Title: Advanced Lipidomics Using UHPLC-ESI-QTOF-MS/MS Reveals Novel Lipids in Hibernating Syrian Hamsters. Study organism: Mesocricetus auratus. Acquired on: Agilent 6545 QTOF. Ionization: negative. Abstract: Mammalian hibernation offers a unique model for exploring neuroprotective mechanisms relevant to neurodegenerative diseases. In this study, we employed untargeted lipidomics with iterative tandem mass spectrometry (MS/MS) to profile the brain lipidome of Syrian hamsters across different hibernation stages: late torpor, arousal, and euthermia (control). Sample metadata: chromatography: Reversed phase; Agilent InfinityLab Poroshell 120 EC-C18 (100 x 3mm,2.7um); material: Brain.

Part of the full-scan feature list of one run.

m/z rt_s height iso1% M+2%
99.023 64 5.6e2 - -
154.011 64 5.3e2 - -
375.235 64 8.6e2 - -
145.097 65 7.0e2 - -
271.226 65 1.3e3 30 -
339.200 65 9.9e2 - -
477.284 66 5.6e2 - -
315.253 66 2.6e3 - -
463.246 66 5.3e2 - -
183.139 67 5.9e2 - -
194.082 67 5.5e2 - -
279.196 68 9.3e2 - -
229.181 68 7.4e2 - -
316.257 68 5.1e2 - -
299.222 68 3.5e3 - -
120.039 68 6.7e2 - -
331.192 68 6.5e2 - -
329.176 68 6.4e2 - -
365.268 69 4.9e2 - -
178.973 70 5.7e2 - -
337.238 70 2.7e3 - -
119.924 70 6.8e2 - -
207.102 70 5.5e2 - -
317.211 71 1.9e3 - -
463.305 71 8.0e2 - -
361.238 71 5.5e2 - -
191.019 71 1.1e3 - -
485.311 71 8.3e2 - -
253.181 72 8.4e2 - -
510.283 73 3.6e3 30 -
492.272 73 1.8e3 36 -
596.356 73 9.6e2 - -
415.281 73 6.4e2 - -
461.290 73 5.6e2 - -
576.292 73 5.4e2 - -
282.252 73 4.8e2 - -
285.207 74 2.1e3 - -
287.222 74 7.3e2 - -
612.351 74 7.0e2 - -
265.147 74 3.1e3 19 -
